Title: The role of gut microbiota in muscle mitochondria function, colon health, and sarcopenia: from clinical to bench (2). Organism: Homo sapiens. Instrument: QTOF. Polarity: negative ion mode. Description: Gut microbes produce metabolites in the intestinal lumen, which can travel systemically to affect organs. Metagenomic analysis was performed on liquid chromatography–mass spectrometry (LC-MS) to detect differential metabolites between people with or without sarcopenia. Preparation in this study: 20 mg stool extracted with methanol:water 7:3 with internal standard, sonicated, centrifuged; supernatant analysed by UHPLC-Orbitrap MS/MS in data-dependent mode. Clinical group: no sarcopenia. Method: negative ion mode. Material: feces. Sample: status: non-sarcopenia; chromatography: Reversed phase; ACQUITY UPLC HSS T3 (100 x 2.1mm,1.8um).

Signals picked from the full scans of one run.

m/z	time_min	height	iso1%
432.980	3.41	1.2e3	-
461.995	3.41	5.0e2	-
173.082	3.41	3.9e2	-
335.126	3.41	3.3e2	-
181.839	3.41	2.6e2	-
333.061	3.42	3.3e2	-
232.975	3.43	3.0e2	-
131.072	3.44	5.6e2	-
217.851	3.44	4.1e2	-
269.913	3.44	3.5e2	-
331.118	3.45	9.1e2	-
256.822	3.45	2.9e2	-
323.163	3.46	9.6e2	-
545.149	3.46	5.3e2	-
166.866	3.46	4.3e2	-
176.837	3.46	9.2e2	-
471.177	3.46	8.9e2	-
534.173	3.46	7.4e2	-
350.181	3.46	6.2e2	-
507.154	3.46	5.5e2	-
179.841	3.47	5.9e2	-
214.880	3.48	3.3e2	-
247.118	3.49	5.9e2	-
185.027	3.49	4.8e2	-
181.839	3.49	3.0e2	-
514.891	3.49	2.7e2	-
546.254	3.49	2.5e2	-
127.077	3.50	4.2e2	-
222.831	3.51	6.3e2	-
349.092	3.51	4.6e2	-
337.038	3.51	4.6e2	-
244.065	3.51	4.5e2	-
367.988	3.52	8.4e2	-
265.105	3.52	7.7e2	-
405.961	3.52	7.4e2	-
224.826	3.52	5.4e2	-
344.066	3.52	5.0e2	-
197.765	3.52	4.4e2	-
442.129	3.52	4.2e2	-
162.806	3.52	3.4e2	-
131.038	3.53	1.1e3	-
403.964	3.53	8.4e2	-
369.985	3.53	5.6e2	-
352.888	3.53	4.9e2	-
350.892	3.53	4.8e2	-
128.051	3.53	4.2e2	-
172.041	3.53	4.1e2	-
363.942	3.53	3.0e2	-
171.066	3.54	4.4e2	-
291.989	3.54	2.4e2	-
229.145	3.56	1.1e3	-
215.092	3.56	3.2e2	-
256.065	3.56	7.6e2	-
285.928	3.57	9.5e2	-
243.897	3.57	5.3e2	-
323.902	3.57	4.6e2	-
983.991	3.57	2.7e2	-
321.905	3.58	7.2e2	-
135.046	3.58	5.8e2	-
319.907	3.58	4.9e2	-
283.932	3.58	4.6e2	-
141.056	3.58	3.8e2	-
256.822	3.58	3.0e2	-
285.170	3.60	7.8e2	-
223.842	3.61	6.8e2	-
287.925	3.61	6.5e2	-
361.061	3.61	7.0e2	-
605.338	3.62	4.8e2	-
493.242	3.62	4.7e2	-
198.907	3.62	4.1e2	-
232.975	3.62	3.2e2	-
361.140	3.63	6.7e2	-
177.845	3.63	6.6e2	-
201.889	3.64	6.0e2	-
217.108	3.65	9.6e2	-
184.881	3.65	3.2e2	-
89.007	3.65	3.2e2	-
243.124	3.65	1.2e3	-
323.161	3.65	1.0e3	-
434.149	3.65	9.4e2	-
461.168	3.65	8.7e2	-
359.134	3.65	3.8e2	-
214.880	3.66	2.8e2	-
165.056	3.67	1.2e3	-
271.948	3.67	5.5e2	-
379.179	3.68	5.5e2	-
689.357	3.69	5.0e2	-
367.969	3.70	7.6e2	-
304.103	3.70	5.4e2	-
263.090	3.70	9.9e2	-
401.948	3.70	9.1e2	-
403.945	3.70	7.9e2	-
195.933	3.70	6.0e2	-
342.050	3.70	5.0e2	-
184.097	3.71	4.8e2	-
166.833	3.71	2.9e2	-
159.066	3.72	4.4e2	-
194.956	3.72	3.6e2	-
269.952	3.73	7.3e2	-
99.082	3.73	5.9e2	-
